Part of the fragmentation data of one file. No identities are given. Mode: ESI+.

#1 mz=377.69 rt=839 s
-----
230.06 [0.35];
230.99 [0.38];
237.14 [0.17];
238.08 [0.20];
249.10 [0.22];
261.00 [0.17];
281.06 [0.20];
306.14 [0.20];
319.26 [0.16];
320.24 [0.40];
321.29 [0.18];
332.18 [0.17];
334.24 [0.37];
346.08 [0.16];
348.24 [0.19];
349.12 [0.19];
358.22 [0.17];
359.10 [1.00];
360.12 [0.65];
361.22 [0.21];
363.22 [0.30];
368.21 [0.18]
-----

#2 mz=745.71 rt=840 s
-----
319.20 [0.36];
320.22 [0.11];
401.29 [0.23];
402.31 [0.17];
425.28 [0.19];
426.33 [0.25];
543.40 [0.11];
544.49 [0.36];
598.13 [0.07];
617.41 [0.30];
626.48 [0.53];
629.29 [0.16];
630.10 [0.07];
631.30 [0.07];
684.36 [0.07];
700.33 [0.18];
701.41 [0.20];
702.22 [0.07];
726.35 [0.67];
727.23 [1.00];
728.19 [0.33];
728.91 [0.17]
-----

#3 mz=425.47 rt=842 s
-----
176.99 [0.12];
214.91 [0.07];
236.94 [0.44];
237.95 [0.07];
265.04 [0.17];
266.09 [0.26];
282.12 [0.09];
310.15 [0.34];
357.17 [0.07];
365.05 [0.13];
378.20 [0.09];
379.13 [0.08];
380.24 [0.08];
381.20 [0.07];
392.23 [0.89];
393.25 [0.23];
394.28 [0.12];
396.21 [0.08];
406.19 [1.00];
407.15 [0.77];
408.20 [0.46];
409.32 [0.20]
-----

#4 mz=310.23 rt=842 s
-----
180.11 [0.08];
180.95 [0.03];
181.46 [0.11];
196.03 [0.06];
197.17 [0.19];
209.32 [0.03];
210.99 [0.27];
212.11 [0.13];
213.19 [0.10];
241.10 [0.15];
263.26 [0.09];
264.31 [0.19];
266.12 [0.12];
281.19 [0.08];
282.11 [1.00];
283.42 [0.04];
292.29 [0.13]
-----

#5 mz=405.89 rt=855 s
-----
174.95 [0.25];
213.92 [0.36];
251.96 [0.20];
253.13 [0.14];
266.17 [0.15];
292.11 [0.52];
293.14 [0.18];
308.02 [0.17];
309.23 [0.14];
334.18 [0.13];
345.18 [0.15];
360.07 [0.20];
361.08 [0.21];
362.06 [0.19];
374.30 [0.31];
378.22 [0.17];
387.04 [1.00];
388.13 [0.44];
389.20 [0.22];
391.24 [0.63];
395.63 [0.14];
396.36 [0.13]
-----

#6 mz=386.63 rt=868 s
-----
129.98 [0.05];
215.01 [0.05];
239.09 [0.04];
249.16 [0.14];
267.00 [0.06];
270.07 [0.05];
272.16 [0.06];
287.09 [0.12];
288.20 [0.05];
295.98 [0.04];
326.04 [0.04];
341.05 [0.09];
342.13 [0.07];
343.26 [0.05];
349.24 [0.04];
350.10 [0.04];
367.18 [0.35];
368.20 [1.00];
369.14 [0.34];
370.27 [0.10];
376.45 [0.16];
377.34 [0.04]
-----

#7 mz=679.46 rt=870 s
-----
257.07 [0.03];
321.17 [0.02];
398.00 [0.03];
414.29 [0.02];
434.37 [0.03];
496.17 [0.04];
513.68 [0.05];
551.22 [0.07];
579.25 [1.00];
580.23 [0.16];
632.33 [0.02];
650.38 [0.79];
651.35 [0.10];
660.26 [0.02];
662.31 [0.05]
-----

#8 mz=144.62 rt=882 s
-----
71.86 [0.11];
83.89 [0.10];
84.76 [0.03];
87.98 [0.03];
96.89 [0.19];
97.96 [1.00];
98.87 [0.20];
100.98 [0.07];
101.92 [0.21];
102.85 [0.71];
103.86 [0.20];
113.80 [0.11];
114.85 [0.12];
115.86 [0.24];
116.84 [0.61];
125.93 [0.21];
126.91 [0.16];
127.92 [0.03];
129.04 [0.03];
131.86 [0.03];
132.90 [0.04]
-----

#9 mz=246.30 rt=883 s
-----
120.02 [0.20];
128.97 [0.16];
147.94 [0.09];
155.93 [0.08];
163.07 [0.09];
181.09 [0.11];
181.98 [0.07];
185.04 [0.08];
185.91 [0.22];
188.85 [0.08];
190.07 [0.13];
200.04 [0.11];
201.00 [0.06];
201.98 [0.28];
202.95 [0.07];
203.96 [0.12];
217.07 [0.75];
218.05 [0.35];
219.00 [0.18];
226.99 [0.34];
228.06 [1.00];
229.01 [0.27]
-----

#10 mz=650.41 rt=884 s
-----
237.90 [0.05];
256.91 [0.04];
291.92 [0.04];
293.81 [0.04];
309.90 [0.04];
352.27 [0.10];
379.00 [0.05];
436.13 [0.08];
443.18 [0.05];
448.31 [0.08];
450.76 [0.10];
468.42 [0.03];
486.87 [0.04];
523.23 [0.10];
524.21 [0.13];
533.32 [0.06];
551.25 [0.81];
552.22 [0.96];
607.23 [0.03];
622.28 [0.52];
623.42 [1.00];
632.41 [0.05]
-----

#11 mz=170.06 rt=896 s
-----
69.83 [0.05];
95.00 [0.08];
98.86 [0.02];
112.82 [0.02];
123.92 [0.03];
128.95 [0.02];
140.96 [0.18];
141.95 [0.07];
150.97 [0.54];
151.88 [1.00];
153.01 [0.09]
-----

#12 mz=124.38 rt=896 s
-----
56.91 [0.02];
68.94 [0.03];
69.90 [1.00];
79.73 [0.03];
80.89 [0.06];
81.84 [0.13];
82.76 [0.87];
83.79 [0.21];
94.92 [0.11];
95.91 [0.38];
96.82 [0.26];
100.89 [0.23];
101.89 [0.06];
105.92 [0.10];
106.93 [0.14]
-----

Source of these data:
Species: Streptomyces coelicolor
MS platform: LTQ FT
Preparation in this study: nanoDESI-MS directly from colonies on agar; polar and non-polar extraction solvents; LTQ FT instrument.
Run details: method: nanoDESI-MS polar; treatment: untreated control; material: colony on agar; time: day 5
Project: Streptomyces coelicolor vs. bacterial signaling molecules
